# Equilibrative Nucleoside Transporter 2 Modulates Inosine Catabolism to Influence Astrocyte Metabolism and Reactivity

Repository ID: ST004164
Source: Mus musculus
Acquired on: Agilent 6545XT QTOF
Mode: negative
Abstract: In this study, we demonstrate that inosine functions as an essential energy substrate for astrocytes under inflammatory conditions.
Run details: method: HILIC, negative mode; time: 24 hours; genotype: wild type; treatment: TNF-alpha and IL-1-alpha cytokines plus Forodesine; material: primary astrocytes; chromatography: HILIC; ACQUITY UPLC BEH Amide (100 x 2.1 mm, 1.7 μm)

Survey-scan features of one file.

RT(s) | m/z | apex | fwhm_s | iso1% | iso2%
10 | 69.0 | 3.0e2 | 3 | - | -
14 | 78.9 | 2.9e2 | 4 | - | -
22 | 283.3 | 2.7e2 | 5 | - | -
22 | 78.9 | 2.4e2 | 2 | - | -
23 | 99.0 | 3.4e2 | 14 | - | -
27 | 117.0 | 3.1e2 | 7 | - | -
27 | 136.9 | 3.1e2 | 16 | - | -
29 | 122.0 | 2.9e2 | 6 | - | -
33 | 69.0 | 2.9e2 | 5 | - | -
35 | 99.0 | 3.4e2 | 8 | - | -
37 | 73.0 | 3.5e2 | 4 | - | -
39 | 69.0 | 2.8e2 | 3 | - | -
41 | 80.9 | 3.0e2 | 15 | - | -
43 | 99.0 | 3.1e2 | 3 | - | -
44 | 73.0 | 3.1e2 | 7 | - | -
52 | 219.9 | 3.2e2 | 4 | - | -
75 | 354.0 | 3.6e2 | 3 | - | -
76 | 175.0 | 3.6e2 | 2 | - | -
80 | 217.0 | 2.9e2 | 5 | - | -
87 | 217.0 | 2.6e2 | 3 | - | -
91 | 115.0 | 3.1e2 | 7 | - | -
94 | 355.0 | 2.8e2 | 3 | - | -
99 | 255.2 | 3.2e2 | 14 | - | -
114 | 70.9 | 3.4e2 | 3 | - | -
127 | 260.9 | 3.1e2 | 4 | - | -
135 | 203.1 | 2.5e2 | 4 | - | -
137 | 150.0 | 2.9e2 | 6 | - | -
139 | 117.0 | 2.9e2 | 4 | - | -
142 | 88.0 | 3.0e2 | 6 | - | -
149 | 89.0 | 3.4e2 | 3 | - | -
152 | 201.0 | 3.3e2 | 17 | - | -
158 | 122.0 | 3.4e2 | 12 | - | -
161 | 73.0 | 2.8e2 | 6 | - | -
164 | 187.1 | 3.3e2 | 2 | - | -
167 | 257.9 | 2.7e2 | 3 | - | -
173 | 206.0 | 3.4e2 | 5 | - | -
175 | 255.2 | 3.5e2 | 12 | - | -
175 | 67.0 | 3.5e2 | 11 | - | -
179 | 85.0 | 3.2e2 | 4 | - | -
179 | 157.0 | 2.7e2 | 6 | - | -
183 | 107.0 | 2.8e2 | 3 | - | -
183 | 251.0 | 2.8e2 | 2 | - | -
183 | 84.0 | 2.3e2 | 2 | - | -
184 | 146.0 | 3.4e2 | 4 | - | -
186 | 173.0 | 3.6e2 | 11 | - | -
188 | 157.0 | 3.0e2 | 6 | - | -
195 | 175.0 | 3.3e2 | 7 | - | -
200 | 903.7 | 3.3e2 | 2 | - | -
201 | 1082.7 | 3.5e2 | 12 | - | -
202 | 1276.7 | 3.6e2 | 15 | - | -
202 | 589.8 | 2.7e2 | 4 | - | -
202 | 1030.7 | 2.7e2 | 3 | - | -
202 | 787.8 | 2.6e2 | 4 | - | -
203 | 1274.7 | 3.3e2 | 14 | - | -
204 | 1081.7 | 2.7e2 | 4 | - | -
205 | 1011.8 | 2.3e2 | 5 | - | -
206 | 991.8 | 3.2e2 | 8 | - | -
206 | 1256.7 | 2.7e2 | 7 | - | -
207 | 1206.7 | 2.6e2 | 6 | - | -
209 | 990.8 | 3.5e2 | 16 | - | -
211 | 1238.7 | 3.1e2 | 8 | - | -
211 | 1332.7 | 3.0e2 | 12 | - | -
212 | 749.8 | 2.3e2 | 4 | - | -
213 | 1079.7 | 2.4e2 | 3 | - | -
214 | 1089.8 | 3.3e2 | 12 | - | -
214 | 118.1 | 3.1e2 | 2 | - | -
214 | 1040.3 | 2.9e2 | 3 | - | -
215 | 1335.7 | 3.1e2 | 3 | - | -
215 | 1256.7 | 2.7e2 | 3 | - | -
216 | 1333.7 | 3.6e2 | 13 | - | -
217 | 130.1 | 2.9e2 | 6 | - | -
217 | 392.9 | 2.9e2 | 5 | - | -
221 | 228.0 | 2.9e2 | 2 | - | -
224 | 1120.8 | 3.6e2 | 4 | - | -
224 | 1218.8 | 2.6e2 | 3 | - | -
227 | 1098.9 | 2.5e2 | 3 | - | -
228 | 1026.0 | 3.2e2 | 2 | - | -
229 | 1010.0 | 3.3e2 | 2 | - | -
231 | 127.0 | 2.9e2 | 6 | - | -
232 | 720.9 | 2.9e2 | 2 | - | -
233 | 638.9 | 3.1e2 | 4 | - | -
241 | 102.1 | 3.6e2 | 5 | - | -
243 | 131.0 | 3.1e2 | 3 | - | -
247 | 153.0 | 3.3e2 | 3 | - | -
249 | 161.0 | 2.9e2 | 3 | - | -
252 | 151.0 | 3.7e2 | 2 | - | -
257 | 173.0 | 2.8e2 | 3 | - | -
261 | 318.1 | 3.5e2 | 2 | - | -
272 | 100.0 | 3.7e2 | 3 | - | -
272 | 391.0 | 3.2e2 | 2 | - | -
280 | 217.0 | 3.5e2 | 10 | - | -
281 | 97.0 | 2.9e2 | 4 | - | -
282 | 116.1 | 3.5e2 | 2 | - | -
282 | 255.2 | 2.7e2 | 9 | - | -
290 | 115.0 | 2.7e2 | 3 | - | -
291 | 217.0 | 2.7e2 | 5 | - | -
292 | 97.0 | 2.4e2 | 5 | - | -
301 | 78.0 | 3.2e2 | 5 | - | -
304 | 136.9 | 2.8e2 | 3 | - | -
308 | 217.0 | 2.6e2 | 4 | - | -
